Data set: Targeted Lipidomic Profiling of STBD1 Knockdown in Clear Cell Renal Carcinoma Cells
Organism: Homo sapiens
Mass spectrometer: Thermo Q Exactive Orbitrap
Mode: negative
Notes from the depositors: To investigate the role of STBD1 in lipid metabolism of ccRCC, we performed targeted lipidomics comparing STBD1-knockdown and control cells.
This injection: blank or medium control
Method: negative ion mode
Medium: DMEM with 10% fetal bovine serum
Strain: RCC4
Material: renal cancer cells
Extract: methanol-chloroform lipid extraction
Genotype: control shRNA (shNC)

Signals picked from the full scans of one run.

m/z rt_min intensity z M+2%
658.8125 3.97 1.2e4 - -
232.9147 3.97 1.1e4 - -
293.2489 3.99 1.1e4 - -
384.8628 4.02 1.5e4 - -
448.8609 4.02 1.1e4 - -
598.8551 4.05 2.0e4 - -
410.1770 4.10 1.3e5 1 5
400.1471 4.10 4.4e4 1 50
379.1796 4.10 2.1e4 - -
431.2990 4.10 2.0e4 1 -
424.2293 4.10 1.7e4 - -
675.4055 4.10 1.7e4 1 -
483.2234 4.10 1.5e4 - -
416.1433 4.10 1.5e4 - -
808.5736 4.10 1.3e4 - -
397.1690 4.10 1.3e4 - -
438.8744 4.10 1.2e4 - -
380.1663 4.10 1.1e4 - -
457.2269 4.13 6.6e4 1 -
723.5962 4.13 4.6e4 1 -
440.2240 4.13 4.1e4 1 -
281.2490 4.13 3.3e4 - -
457.2984 4.13 2.3e4 - -
455.3191 4.13 2.2e4 - -
722.5995 4.13 1.6e4 - -
520.8593 4.13 1.5e4 - -
646.4273 4.13 1.4e4 - -
482.1667 4.15 1.8e4 - -
791.5843 4.15 1.4e4 - -
581.3698 4.15 1.4e4 - -
1265.9810 4.15 1.2e4 - -
519.1872 4.15 1.2e4 - -
743.3663 4.18 5.3e4 1 20
457.2064 4.18 1.5e4 - -
502.2035 4.18 1.4e4 - -
733.3373 4.21 4.7e4 1 41
697.3601 4.21 2.4e4 1 -
484.1633 4.21 1.2e4 - -
832.2547 4.23 1.6e4 1 51
427.3004 4.39 1.5e4 - -
1365.9763 4.40 1.5e4 - -
471.3332 4.45 1.2e4 - -
370.2789 4.47 1.3e5 1 -
438.2665 4.50 1.3e4 1 -
492.3466 4.59 2.8e4 1 -
369.1743 4.76 2.2e4 - -
425.3067 5.01 3.3e4 1 -
459.3274 5.01 2.9e4 1 -
340.9405 5.23 2.7e4 - -
638.1530 5.28 1.5e4 - -
526.1707 5.28 1.5e4 - -
485.3490 5.28 1.1e4 - -
479.2245 5.31 7.2e4 1 49
588.1703 5.31 4.8e4 1 -
559.2170 5.31 4.6e4 1 -
568.1130 5.31 3.8e4 - -
570.1100 5.31 3.1e4 1 -
489.2535 5.31 2.8e4 1 -
569.1150 5.31 2.6e4 - -
765.4719 5.31 1.6e4 - -
533.2172 5.31 1.4e4 - -
331.1767 5.31 1.2e4 - -
298.8875 5.31 1.2e4 - -
431.2478 5.33 2.0e4 - -
325.8625 5.33 1.3e4 - -
241.1081 5.33 1.3e4 - -
628.1238 5.33 1.2e4 - -
650.4408 5.36 1.3e4 - -
459.3274 5.39 3.3e4 1 -
1326.7528 5.41 2.2e4 - -
583.3776 5.44 3.5e4 1 -
505.3330 5.44 2.6e4 1 -
593.4064 5.44 2.6e4 - -
226.9625 5.44 1.8e4 - -
933.4911 5.47 4.1e4 1 -
536.3725 5.49 2.9e4 - -
677.4207 5.52 4.6e4 - -
475.3661 5.52 2.3e4 - -
1123.6756 5.52 2.3e4 - -
562.3884 5.52 2.2e4 - -
487.3221 5.52 1.8e4 - -
1001.4772 5.52 1.5e4 - -
376.9039 5.54 3.1e4 - -
786.8430 5.54 2.6e4 - -
640.8402 5.54 2.6e4 - -
433.8745 5.54 2.6e4 - -
512.8787 5.54 2.3e4 - -
454.8499 5.54 1.8e4 - -
253.1810 5.54 1.7e4 - -
231.8710 5.54 1.4e4 - -
455.1459 5.57 1.4e5 1 55
381.1952 5.57 1.3e5 - -
412.1925 5.57 1.2e5 1 -
399.1846 5.57 9.1e4 - -
371.9012 5.57 8.7e4 1 -
650.8689 5.57 8.7e4 - -
418.1587 5.57 8.3e4 - -
510.8821 5.57 7.4e4 - -
508.8766 5.57 6.6e4 - -
362.9408 5.57 6.2e4 1 -
